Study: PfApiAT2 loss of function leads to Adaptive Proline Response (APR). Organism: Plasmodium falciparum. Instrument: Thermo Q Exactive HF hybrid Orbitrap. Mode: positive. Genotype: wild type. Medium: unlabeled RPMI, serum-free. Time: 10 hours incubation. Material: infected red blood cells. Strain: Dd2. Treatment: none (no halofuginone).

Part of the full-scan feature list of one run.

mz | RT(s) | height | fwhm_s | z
186.214 | 658 | 6.5e5 | 2 | -
216.096 | 659 | 2.6e5 | 13 | -
118.086 | 660 | 1.5e6 | 2 | -
125.986 | 660 | 1.4e6 | 10 | -
123.594 | 661 | 4.8e5 | 4 | -
187.218 | 661 | 2.8e5 | 2 | -
83.060 | 662 | 4.3e5 | 27 | -
187.218 | 664 | 3.0e5 | 4 | -
118.086 | 664 | 1.6e6 | 5 | -
163.133 | 664 | 1.7e6 | 11 | -
186.213 | 664 | 6.2e5 | 8 | -
186.233 | 665 | 2.5e5 | 12 | -
186.214 | 665 | 6.6e5 | 10 | -
186.213 | 666 | 5.9e5 | 16 | -
113.116 | 666 | 2.9e5 | 14 | -
125.986 | 669 | 1.4e6 | 17 | -
114.092 | 669 | 4.6e5 | 112 | -
243.143 | 672 | 1.5e6 | 7 | 2
186.234 | 672 | 2.8e5 | 1 | -
484.276 | 672 | 5.8e5 | 7 | -
75.092 | 674 | 5.2e5 | 8 | -
146.981 | 674 | 3.9e5 | 3 | -
74.096 | 675 | 1.8e6 | 2 | -
184.063 | 676 | 6.7e5 | 10 | -
84.960 | 676 | 5.1e5 | 23 | -
207.058 | 676 | 7.7e5 | 15 | -
228.037 | 676 | 5.9e5 | 14 | -
146.160 | 677 | 6.3e5 | 7 | -
203.047 | 677 | 2.9e5 | 7 | -
184.056 | 677 | 3.6e5 | 4 | -
146.982 | 678 | 6.3e5 | 4 | -
184.064 | 678 | 1.7e6 | 4 | -
186.077 | 678 | 1.8e6 | 14 | -
329.230 | 678 | 8.9e5 | 9 | -
104.107 | 678 | 5.0e5 | 10 | -
187.218 | 679 | 3.1e5 | 13 | -
294.579 | 679 | 2.4e5 | 6 | -
185.070 | 680 | 8.7e5 | 8 | -
125.000 | 680 | 5.3e5 | 12 | -
268.025 | 680 | 3.2e5 | 14 | -
146.173 | 680 | 3.0e5 | 2 | -
74.096 | 680 | 1.8e6 | 2 | -
222.029 | 680 | 7.1e5 | 12 | -
146.171 | 680 | 6.8e5 | 29 | -
262.050 | 680 | 2.8e5 | 12 | -
146.982 | 680 | 6.0e5 | 6 | -
187.218 | 680 | 3.4e5 | 2 | -
214.079 | 680 | 4.3e5 | 37 | -
185.071 | 681 | 6.8e5 | 8 | -
186.214 | 682 | 6.1e5 | 17 | -
187.218 | 682 | 2.8e5 | 1 | -
74.096 | 683 | 1.8e6 | 2 | -
129.102 | 683 | 5.6e5 | 7 | -
184.084 | 684 | 4.7e5 | 11 | -
187.218 | 684 | 2.9e5 | 3 | -
74.096 | 684 | 1.8e6 | 1 | -
184.067 | 684 | 1.2e6 | 5 | -
118.065 | 684 | 8.8e5 | 80 | -
146.159 | 684 | 6.8e5 | 9 | -
123.081 | 684 | 2.9e5 | 83 | -
189.150 | 686 | 2.8e5 | 2 | -
187.219 | 687 | 3.3e5 | 2 | -
146.981 | 687 | 2.8e5 | 3 | -
214.080 | 687 | 4.2e5 | 24 | -
186.213 | 688 | 5.2e5 | 9 | -
190.157 | 688 | 3.3e5 | 5 | -
130.086 | 689 | 1.1e6 | 6 | -
215.089 | 689 | 3.8e5 | 78 | -
118.086 | 689 | 1.4e6 | 1 | -
161.165 | 689 | 5.5e5 | 10 | -
216.096 | 689 | 2.4e5 | 9 | -
184.065 | 690 | 6.8e5 | 5 | -
186.230 | 690 | 6.0e5 | 18 | -
187.218 | 690 | 3.4e5 | 5 | -
84.960 | 691 | 4.7e5 | 3 | -
186.213 | 691 | 5.4e5 | 6 | -
214.647 | 691 | 3.8e5 | 6 | -
184.061 | 691 | 2.7e5 | 2 | -
203.219 | 692 | 2.7e5 | 7 | -
186.214 | 693 | 4.7e5 | 2 | -
75.092 | 693 | 4.7e5 | 20 | -
83.060 | 693 | 4.3e5 | 29 | -
186.228 | 695 | 6.1e5 | 5 | -
146.159 | 695 | 6.3e5 | 8 | -
215.089 | 696 | 3.5e5 | 12 | -
184.067 | 696 | 3.0e5 | 2 | -
186.213 | 696 | 5.8e5 | 8 | -
112.112 | 696 | 1.8e6 | 5 | -
146.159 | 696 | 6.0e5 | 8 | -
252.163 | 699 | 1.0e6 | 6 | 2
124.087 | 699 | 5.5e5 | 23 | 1
184.065 | 699 | 3.6e5 | 7 | -
146.159 | 700 | 5.9e5 | 3 | -
214.079 | 700 | 4.6e5 | 21 | -
334.044 | 700 | 3.2e5 | 11 | -
84.960 | 700 | 5.2e5 | 27 | -
358.252 | 701 | 1.5e6 | 6 | -
124.087 | 701 | 5.5e5 | 6 | -
187.218 | 701 | 3.2e5 | 8 | -
112.112 | 702 | 1.8e6 | 3 | -
335.046 | 702 | 3.5e5 | 15 | -
336.046 | 702 | 2.5e5 | 12 | -
112.051 | 703 | 2.5e5 | 3 | -
146.159 | 703 | 5.2e5 | 2 | -
489.114 | 704 | 1.8e6 | 7 | 1
118.086 | 704 | 1.7e6 | 18 | -
123.056 | 704 | 3.8e5 | 10 | -
245.061 | 704 | 2.7e5 | 6 | -
112.112 | 705 | 1.6e6 | 6 | -
146.171 | 705 | 5.3e5 | 17 | -
112.051 | 705 | 2.6e5 | 4 | -
186.213 | 705 | 6.0e5 | 9 | -
75.092 | 705 | 3.3e5 | 10 | -
124.087 | 706 | 4.5e5 | 1 | -
186.214 | 706 | 6.0e5 | 6 | -
146.159 | 706 | 4.9e5 | 4 | -
146.160 | 706 | 4.5e5 | 2 | -
72.081 | 707 | 1.8e6 | 2 | -
83.060 | 707 | 4.4e5 | 48 | -
214.081 | 707 | 3.5e5 | 17 | -
216.096 | 707 | 2.7e5 | 18 | -
124.087 | 708 | 4.7e5 | 2 | -
146.159 | 708 | 5.5e5 | 6 | -
146.173 | 708 | 2.6e5 | 9 | -
422.128 | 708 | 2.5e5 | 16 | -
118.086 | 711 | 1.5e6 | 4 | -
125.986 | 711 | 1.3e6 | 28 | -
186.214 | 711 | 6.2e5 | 6 | -
187.218 | 711 | 3.1e5 | 7 | -
112.112 | 711 | 1.6e6 | 3 | -
131.162 | 711 | 8.1e5 | 83 | -
186.213 | 711 | 6.9e5 | 9 | -
72.081 | 714 | 1.7e6 | 1 | -
146.159 | 714 | 4.9e5 | 4 | -
72.081 | 714 | 1.6e6 | 2 | -
118.086 | 714 | 1.6e6 | 3 | -
146.980 | 715 | 2.8e5 | 23 | -
112.112 | 716 | 1.5e6 | 3 | -
112.112 | 717 | 1.8e6 | 2 | -
118.086 | 717 | 1.6e6 | 10 | -
125.986 | 717 | 1.6e6 | 11 | -
124.087 | 717 | 5.9e5 | 3 | -
187.218 | 717 | 3.0e5 | 3 | -
123.056 | 717 | 2.6e5 | 22 | -
146.159 | 717 | 4.7e5 | 8 | -
186.213 | 718 | 6.8e5 | 10 | -
118.065 | 718 | 6.7e5 | 4 | -
163.133 | 719 | 1.8e6 | 52 | -
72.081 | 719 | 1.6e6 | 3 | -
185.630 | 719 | 1.1e6 | 7 | -
124.087 | 719 | 4.8e5 | 1 | -
187.219 | 719 | 2.9e5 | 3 | -
186.214 | 719 | 7.1e5 | 11 | -
124.087 | 720 | 4.0e5 | 2 | -
112.112 | 720 | 1.4e6 | 5 | -
72.081 | 721 | 1.5e6 | 2 | -
72.081 | 721 | 1.6e6 | 1 | -
75.092 | 723 | 2.8e5 | 32 | -
124.087 | 723 | 5.0e5 | 5 | -
112.112 | 723 | 1.4e6 | 3 | -
474.123 | 723 | 2.8e5 | 6 | 1
112.051 | 724 | 4.2e5 | 7 | -
473.119 | 724 | 1.5e6 | 7 | -
344.065 | 724 | 4.2e5 | 7 | -
130.142 | 725 | 4.8e5 | 26 | -
146.159 | 725 | 4.7e5 | 11 | -
118.086 | 726 | 1.5e6 | 4 | -
187.219 | 726 | 3.0e5 | 10 | -
141.958 | 726 | 6.9e5 | 89 | -
146.171 | 726 | 4.5e5 | 16 | -
146.159 | 727 | 4.8e5 | 11 | -
124.087 | 727 | 4.6e5 | 3 | -
163.133 | 727 | 1.8e6 | 9 | -
112.112 | 727 | 1.4e6 | 2 | -
72.081 | 728 | 1.6e6 | 5 | -
186.213 | 729 | 6.8e5 | 9 | -
112.112 | 729 | 1.2e6 | 2 | -
118.065 | 729 | 7.5e5 | 6 | -
72.081 | 729 | 1.6e6 | 2 | -
186.214 | 729 | 5.6e5 | 3 | -
84.960 | 730 | 5.2e5 | 11 | -
214.100 | 730 | 4.0e5 | 63 | -
112.112 | 731 | 1.3e6 | 2 | -
125.986 | 731 | 1.2e6 | 9 | 1
118.086 | 731 | 1.5e6 | 2 | -
124.087 | 731 | 4.4e5 | 3 | -
72.081 | 732 | 1.5e6 | 1 | -
112.112 | 732 | 1.1e6 | 1 | -
123.056 | 732 | 2.7e5 | 28 | -
118.086 | 733 | 1.5e6 | 3 | -
72.081 | 733 | 1.5e6 | 3 | -
186.214 | 733 | 6.1e5 | 3 | -
112.112 | 734 | 1.3e6 | 2 | -
125.986 | 734 | 1.2e6 | 15 | -
124.087 | 734 | 4.8e5 | 5 | -
187.218 | 734 | 3.0e5 | 4 | -
249.184 | 734 | 2.9e5 | 14 | -
112.112 | 735 | 1.2e6 | 1 | -
146.159 | 736 | 3.9e5 | 10 | -
118.086 | 737 | 1.5e6 | 2 | -
72.081 | 737 | 1.3e6 | 2 | -
74.097 | 737 | 1.9e6 | 2 | -
187.219 | 737 | 3.2e5 | 4 | -
124.087 | 738 | 4.8e5 | 4 | -
112.112 | 739 | 1.2e6 | 2 | -
146.170 | 739 | 3.8e5 | 12 | -
84.960 | 739 | 4.2e5 | 1 | -
118.086 | 739 | 1.5e6 | 2 | -
187.218 | 739 | 3.0e5 | 3 | -
163.133 | 740 | 1.7e6 | 5 | -
118.065 | 741 | 7.3e5 | 13 | -
72.081 | 741 | 1.5e6 | 4 | -
186.213 | 741 | 7.0e5 | 12 | -
131.118 | 741 | 2.4e5 | 11 | -
146.171 | 742 | 3.7e5 | 10 | -
187.218 | 742 | 2.6e5 | 3 | -
89.060 | 743 | 2.5e5 | 64 | -
112.112 | 744 | 1.2e6 | 4 | 1
151.096 | 744 | 2.4e5 | 3 | -
72.081 | 744 | 1.4e6 | 5 | -
141.958 | 744 | 7.8e5 | 25 | -
124.087 | 744 | 4.9e5 | 6 | -
112.112 | 745 | 1.1e6 | 1 | -
187.218 | 745 | 2.7e5 | 3 | -
186.214 | 745 | 6.0e5 | 5 | -
146.980 | 745 | 3.6e5 | 32 | -
212.074 | 745 | 3.5e5 | 153 | -
146.159 | 746 | 3.7e5 | 12 | -
112.112 | 746 | 1.1e6 | 2 | -
118.087 | 746 | 1.2e6 | 2 | -
146.154 | 746 | 2.5e5 | 3 | -
228.195 | 747 | 2.7e5 | 5 | -
164.092 | 747 | 2.6e5 | 1 | -
147.076 | 748 | 5.1e5 | 3 | -
104.107 | 748 | 3.3e5 | 2 | -
250.987 | 748 | 2.6e5 | 2 | -
118.086 | 748 | 1.7e6 | 3 | 1
124.087 | 749 | 4.1e5 | 1 | -
187.218 | 749 | 2.8e5 | 5 | -
125.986 | 749 | 1.0e6 | 2 | 1
186.213 | 749 | 6.2e5 | 20 | -
72.081 | 750 | 1.3e6 | 2 | -
102.128 | 750 | 2.6e5 | 56 | -
118.086 | 750 | 1.5e6 | 5 | -
146.154 | 751 | 2.4e5 | 3 | -
187.219 | 752 | 2.9e5 | 3 | -
125.986 | 753 | 1.2e6 | 21 | -
112.112 | 753 | 9.9e5 | 1 | -
144.982 | 753 | 7.2e5 | 8 | 1
83.060 | 753 | 4.1e5 | 8 | -
72.081 | 753 | 1.3e6 | 3 | -
146.171 | 753 | 3.5e5 | 6 | -
146.160 | 754 | 2.8e5 | 5 | -
112.112 | 755 | 1.1e6 | 2 | -
72.081 | 755 | 1.3e6 | 1 | -
118.086 | 756 | 1.5e6 | 3 | -
112.112 | 756 | 1.1e6 | 4 | 1
124.087 | 756 | 5.2e5 | 2 | 1
187.219 | 756 | 2.8e5 | 3 | -
72.081 | 757 | 1.2e6 | 3 | -
146.159 | 759 | 3.3e5 | 4 | -
112.112 | 760 | 1.0e6 | 1 | -
186.214 | 760 | 5.7e5 | 4 | -
83.060 | 761 | 3.5e5 | 3 | -
187.219 | 761 | 2.8e5 | 2 | -
72.081 | 761 | 1.4e6 | 5 | -
112.112 | 761 | 9.6e5 | 2 | -
118.065 | 761 | 7.2e5 | 6 | -
124.087 | 762 | 4.2e5 | 5 | 1
146.154 | 762 | 2.4e5 | 7 | -
146.159 | 762 | 3.3e5 | 6 | -
72.081 | 764 | 1.2e6 | 1 | -
112.112 | 764 | 1.1e6 | 1 | -
124.087 | 764 | 4.0e5 | 3 | 1
187.219 | 764 | 2.9e5 | 4 | -
215.089 | 764 | 3.6e5 | 103 | -
186.213 | 764 | 5.7e5 | 8 | -
214.079 | 764 | 4.2e5 | 65 | -
72.081 | 765 | 1.2e6 | 2 | -
112.112 | 765 | 9.5e5 | 5 | -
131.163 | 766 | 5.7e5 | 2 | -
214.100 | 766 | 4.1e5 | 47 | -
118.065 | 767 | 6.9e5 | 7 | -
146.159 | 767 | 3.6e5 | 13 | -
187.218 | 767 | 2.4e5 | 1 | -
72.081 | 768 | 1.2e6 | 3 | -
90.091 | 768 | 2.5e5 | 116 | -
760.311 | 768 | 3.3e5 | 6 | 3
760.756 | 768 | 2.9e5 | 6 | -
146.160 | 768 | 3.2e5 | 5 | -
684.781 | 768 | 2.5e5 | 4 | -
141.958 | 769 | 8.0e5 | 13 | -
684.481 | 770 | 2.5e5 | 2 | -
72.081 | 770 | 1.0e6 | 1 | -
186.213 | 770 | 5.4e5 | 7 | -
760.422 | 770 | 4.9e5 | 8 | -
760.199 | 771 | 2.8e5 | 2 | 3
187.218 | 771 | 2.7e5 | 4 | -
124.087 | 771 | 4.2e5 | 5 | -
118.086 | 772 | 1.2e6 | 2 | -
72.081 | 772 | 1.1e6 | 2 | -
216.096 | 772 | 2.5e5 | 39 | 1
72.081 | 773 | 9.9e5 | 2 | -
112.112 | 773 | 9.6e5 | 6 | -
74.096 | 773 | 1.8e6 | 1 | -
72.081 | 774 | 1.1e6 | 2 | -
124.087 | 775 | 3.6e5 | 2 | -
187.218 | 775 | 3.0e5 | 5 | -
72.081 | 776 | 1.3e6 | 2 | -
84.960 | 776 | 4.7e5 | 91 | -
760.422 | 776 | 2.4e5 | 2 | -
112.112 | 776 | 1.2e6 | 5 | -
125.986 | 776 | 1.2e6 | 20 | -
118.086 | 776 | 1.3e6 | 7 | -
146.159 | 779 | 3.1e5 | 12 | -
72.081 | 779 | 1.0e6 | 2 | -
118.086 | 780 | 1.4e6 | 1 | -
186.214 | 780 | 6.5e5 | 7 | -
187.218 | 780 | 3.1e5 | 7 | -
72.081 | 781 | 1.2e6 | 2 | -
186.213 | 781 | 6.4e5 | 13 | -
112.112 | 781 | 9.7e5 | 2 | -
118.065 | 781 | 7.0e5 | 9 | -
72.081 | 783 | 1.1e6 | 3 | -
112.112 | 783 | 9.3e5 | 1 | -
146.171 | 783 | 3.2e5 | 13 | -
118.065 | 784 | 6.5e5 | 5 | -
186.233 | 784 | 2.9e5 | 98 | -
187.218 | 784 | 2.9e5 | 3 | -
144.982 | 784 | 6.9e5 | 49 | 1
124.087 | 784 | 4.2e5 | 2 | -
151.096 | 784 | 2.4e5 | 52 | -
112.112 | 785 | 9.1e5 | 3 | -
186.213 | 785 | 7.0e5 | 5 | -
146.159 | 785 | 3.1e5 | 6 | -
187.219 | 785 | 2.9e5 | 2 | -
102.128 | 785 | 2.6e5 | 46 | -
72.081 | 785 | 1.0e6 | 2 | -
124.087 | 785 | 3.7e5 | 4 | -
186.214 | 787 | 6.6e5 | 7 | -
72.081 | 787 | 9.6e5 | 2 | -
146.171 | 788 | 2.9e5 | 12 | -
146.154 | 789 | 2.4e5 | 4 | -
124.087 | 790 | 3.0e5 | 1 | -
112.112 | 790 | 8.3e5 | 3 | -
141.958 | 790 | 8.4e5 | 4 | 1
146.160 | 790 | 3.0e5 | 7 | -
72.081 | 791 | 1.1e6 | 3 | -
107.070 | 791 | 4.2e5 | 266 | -
216.095 | 791 | 2.5e5 | 20 | -
83.060 | 792 | 4.2e5 | 61 | -
186.213 | 794 | 7.2e5 | 8 | -
214.079 | 794 | 4.4e5 | 21 | -
112.112 | 794 | 8.7e5 | 2 | -
141.958 | 794 | 8.3e5 | 3 | -
118.065 | 794 | 7.6e5 | 6 | -
146.159 | 794 | 3.1e5 | 17 | -
186.213 | 795 | 6.8e5 | 5 | -
187.218 | 795 | 3.3e5 | 3 | -
217.107 | 796 | 7.3e5 | 143 | 1
186.228 | 796 | 6.1e5 | 4 | -
158.154 | 796 | 5.9e5 | 138 | -
149.023 | 796 | 5.7e5 | 146 | -
124.087 | 796 | 4.1e5 | 8 | -
279.158 | 796 | 2.7e5 | 56 | -
118.086 | 796 | 1.5e6 | 2 | -
72.081 | 797 | 1.1e6 | 9 | -
118.086 | 798 | 1.3e6 | 2 | -
187.218 | 798 | 3.0e5 | 2 | -
146.154 | 798 | 2.4e5 | 4 | -
186.213 | 798 | 6.7e5 | 7 | -
214.080 | 798 | 4.2e5 | 16 | -
124.087 | 799 | 3.7e5 | 3 | -
118.086 | 799 | 1.3e6 | 1 | -
279.686 | 800 | 7.0e5 | 9 | -
187.218 | 800 | 2.7e5 | 2 | -
146.171 | 800 | 2.6e5 | 8 | -
118.086 | 800 | 1.2e6 | 2 | -
187.218 | 801 | 2.7e5 | 1 | -
141.958 | 801 | 8.7e5 | 7 | -
214.079 | 802 | 4.1e5 | 13 | -
124.087 | 802 | 3.6e5 | 5 | -
114.092 | 803 | 4.8e5 | 75 | -
187.218 | 803 | 3.5e5 | 6 | -
146.170 | 803 | 2.5e5 | 7 | -
118.086 | 804 | 1.3e6 | 3 | -
195.123 | 804 | 2.6e5 | 123 | -
186.213 | 804 | 6.6e5 | 10 | -
118.065 | 805 | 6.9e5 | 7 | -
118.086 | 806 | 1.3e6 | 3 | -
146.171 | 806 | 2.6e5 | 10 | -
72.081 | 807 | 1.0e6 | 7 | -
144.982 | 807 | 7.3e5 | 6 | 1
146.159 | 807 | 2.4e5 | 6 | -
185.115 | 808 | 2.5e5 | 53 | -
118.086 | 808 | 1.4e6 | 2 | -
125.986 | 808 | 1.1e6 | 3 | -
141.958 | 808 | 9.1e5 | 8 | 1
124.087 | 808 | 3.8e5 | 7 | 1
102.128 | 809 | 2.6e5 | 28 | -
